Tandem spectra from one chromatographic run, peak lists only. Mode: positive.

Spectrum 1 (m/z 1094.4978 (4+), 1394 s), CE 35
[1419.7185,100]
[1420.3434,39]
[1382.3495,35]
[1060.8390,33]
[1065.2471,31]
[1414.0905,23]
[1381.7034,19]
[1376.4031,18]
[1056.3777,17]
[1057.7102,9]

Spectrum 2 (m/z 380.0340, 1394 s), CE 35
[311.9546,100]

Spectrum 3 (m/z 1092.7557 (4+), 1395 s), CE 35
[1418.8058,100]
[1059.9678,47]
[1381.2124,38]
[1064.3572,35]
[1057.3402,16]
[1413.2839,15]
[1409.5745,14]
[1055.7681,13]
[1375.4437,12]
[1048.9103,9]

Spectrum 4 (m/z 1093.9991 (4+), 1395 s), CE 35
[1419.6978,100]
[1381.6462,46]
[1060.4896,33]
[1064.8777,30]
[1413.6046,22]
[1376.0817,22]
[1056.2583,15]
[1053.8285,13]
[1057.8081,12]
[1418.9216,11]

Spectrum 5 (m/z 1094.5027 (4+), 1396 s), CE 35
[1420.2172,100]
[1419.4561,68]
[1381.8959,45]
[1060.9164,41]
[1065.1179,41]
[1414.0133,36]
[1382.5905,25]
[1376.1294,21]
[1056.6320,21]
[1376.9467,18]

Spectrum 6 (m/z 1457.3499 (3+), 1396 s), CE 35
[1418.7228,100]
[1412.8134,40]
[1381.0018,21]
[1374.9979,19]
[1406.8796,19]
[1369.2478,10]
[1398.2324,8]
[1408.9563,7]
[1409.6815,6]
[1400.7201,6]

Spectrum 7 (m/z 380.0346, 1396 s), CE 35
[311.9430,100]

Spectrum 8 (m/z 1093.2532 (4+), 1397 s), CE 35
[1418.8859,100]
[1381.2798,38]
[1375.5360,21]
[1060.1521,20]
[1064.4756,15]
[1412.7675,15]
[1057.4507,13]
[1055.5756,9]
[1401.2399,9]
[1364.4889,8]

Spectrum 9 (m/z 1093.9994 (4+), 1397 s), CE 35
[1419.6014,100]
[1381.6267,46]
[1064.9224,38]
[1060.2687,31]
[1413.6520,25]
[1375.6989,22]
[1057.7502,21]
[1056.3127,16]
[1060.9413,16]
[1053.8029,14]

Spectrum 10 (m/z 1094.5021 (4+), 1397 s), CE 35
[1419.7717,100]
[1382.0070,38]
[1060.9966,30]
[1065.3009,28]
[1376.3053,16]
[1382.7504,16]
[1413.7902,14]
[1056.1522,14]
[1420.6770,13]
[1414.4816,12]

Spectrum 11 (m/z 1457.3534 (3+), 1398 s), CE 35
[1418.6738,100]
[1412.4873,28]
[1407.1169,26]
[1409.5968,14]
[1403.6511,13]
[1413.1641,13]
[1380.5579,12]
[1397.5453,11]
[1381.3799,9]
[1347.0151,9]

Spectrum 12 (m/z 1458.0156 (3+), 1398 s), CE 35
[1419.0264,100]
[1413.7657,47]
[1412.9680,40]
[1419.6302,28]
[1407.6079,23]
[1375.2904,19]
[1381.4342,18]
[1398.1304,18]
[1409.5779,16]
[1403.9602,15]

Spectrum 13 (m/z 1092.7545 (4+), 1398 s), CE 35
[1418.9622,100]
[1064.6602,38]
[1381.2577,34]
[1413.2618,25]
[1060.1356,24]
[1055.8582,18]
[1035.9304,12]
[1375.8140,11]
[1343.6556,10]
[1051.6338,8]

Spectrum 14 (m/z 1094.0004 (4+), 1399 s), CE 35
[1419.5023,100]
[1381.7705,41]
[1064.9075,28]
[1060.5322,23]
[1413.5631,20]
[1056.2805,17]
[1375.8589,16]
[1053.5928,10]
[1414.4115,10]
[1057.7585,9]

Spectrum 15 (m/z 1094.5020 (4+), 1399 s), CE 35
[1419.6625,100]
[1420.3550,59]
[1382.3639,43]
[1060.7410,37]
[1065.3386,23]
[1381.7128,22]
[1376.2469,22]
[1058.2502,21]
[1370.1776,15]
[1414.4578,14]

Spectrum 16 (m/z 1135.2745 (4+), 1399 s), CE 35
[1475.3959,100]
[1437.6631,71]
[1106.7837,40]
[1102.5029,32]
[1476.0641,31]
[1099.8838,27]
[1470.0980,25]
[1098.1351,24]
[1431.9808,22]
[1463.8546,21]

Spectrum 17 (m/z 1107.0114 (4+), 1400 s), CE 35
[1437.8090,100]
[1074.3500,40]
[1400.0936,32]
[1078.6494,28]
[1431.9679,27]
[1394.3568,16]
[1071.6660,15]
[1067.2053,15]
[1069.8107,14]
[1388.5538,13]

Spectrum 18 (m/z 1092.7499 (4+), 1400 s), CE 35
[1418.9597,100]
[1059.9836,37]
[1064.4250,34]
[1413.0377,23]
[1057.4480,21]
[1381.5126,21]
[1053.0480,17]
[1380.8635,15]
[1375.3766,13]
[1407.3662,9]

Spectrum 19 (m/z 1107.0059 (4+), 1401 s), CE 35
[1437.8761,100]
[1078.6299,31]
[1074.3647,27]
[1400.2328,24]
[1431.9927,13]
[1071.7637,10]
[1394.2072,10]
[1070.1599,8]
[1067.2568,7]
[1065.3203,7]

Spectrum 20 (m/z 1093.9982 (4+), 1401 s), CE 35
[1419.6185,100]
[1382.0038,40]
[1064.9294,26]
[1413.7804,22]
[1060.4269,21]
[1376.0272,18]
[1053.6543,16]
[1056.2899,14]
[1407.9034,9]
[1057.8628,8]

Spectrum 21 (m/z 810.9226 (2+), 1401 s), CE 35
[736.6534,100]
[680.0872,41]
[1164.4681,15]
[788.0684,15]
[722.6450,11]
[666.0598,11]
[1165.5094,8]
[1065.4653,8]
[1221.5292,6]
[793.1398,6]

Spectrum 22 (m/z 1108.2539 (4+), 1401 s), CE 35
[1438.4044,100]
[1400.8612,52]
[1079.1597,40]
[1070.5308,37]
[1074.8462,33]
[1432.5723,32]
[1439.0846,25]
[1394.5800,18]
[1072.1624,11]
[1067.6072,10]

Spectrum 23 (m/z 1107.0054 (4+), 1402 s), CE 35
[1437.9497,100]
[1400.1749,32]
[1074.2821,29]
[1069.8624,18]
[1432.0918,18]
[1394.2894,18]
[1078.6340,16]
[1067.6775,8]
[1045.6534,7]
[1419.3912,7]

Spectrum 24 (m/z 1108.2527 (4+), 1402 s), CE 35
[1438.4700,100]
[1400.7009,31]
[1079.0619,26]
[1074.6707,21]
[1432.7859,19]
[1070.2876,16]
[1395.0763,13]
[1072.0699,9]
[1420.1223,9]
[1067.6130,9]

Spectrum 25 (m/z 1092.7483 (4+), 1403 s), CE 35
[1418.9423,100]
[1381.2140,36]
[1055.6355,27]
[1413.1053,23]
[1060.0233,22]
[1375.3878,20]
[1057.6001,16]
[1053.2550,15]
[1064.1682,15]
[1031.6851,9]

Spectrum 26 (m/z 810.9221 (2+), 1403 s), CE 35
[736.3055,100]
[736.9284,93]
[680.0217,88]
[1164.5065,32]
[788.0544,30]
[666.0825,26]
[722.5290,24]
[793.2216,20]
[1165.4941,16]
[1065.4742,12]

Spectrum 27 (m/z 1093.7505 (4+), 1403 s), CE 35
[1419.3655,100]
[1381.4674,38]
[1060.2744,36]
[1064.8054,36]
[1375.6362,22]
[1056.1444,20]
[1413.0714,20]
[1343.9332,15]
[1053.0439,13]
[1413.8090,12]

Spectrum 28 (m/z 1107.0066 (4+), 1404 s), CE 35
[1437.9811,100]
[1400.1196,33]
[1074.3184,29]
[1067.3918,18]
[1078.7128,14]
[1069.6555,14]
[1394.2444,14]
[1419.6047,13]
[1071.8213,12]
[1432.2599,10]

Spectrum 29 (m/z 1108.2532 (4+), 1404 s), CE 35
[1438.4969,100]
[1079.1361,35]
[1400.5420,35]
[1074.7562,28]
[1067.7692,19]
[1432.9694,18]
[1070.5388,17]
[1072.2334,11]
[1395.0312,10]
[1401.2228,8]

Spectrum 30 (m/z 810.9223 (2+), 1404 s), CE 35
[736.5815,100]
[680.0075,54]
[1164.5146,18]
[788.1182,17]
[737.4233,13]
[666.0220,13]
[722.6520,13]
[1165.5474,10]
[1065.4154,10]
[793.1537,9]

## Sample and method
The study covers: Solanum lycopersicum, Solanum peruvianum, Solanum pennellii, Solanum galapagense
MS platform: LTQ-FT (Thermo Fisher Scientific)
Run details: cultivar: Furikoma; organism: Solanum lycopersicum; tissue: fruit
Study: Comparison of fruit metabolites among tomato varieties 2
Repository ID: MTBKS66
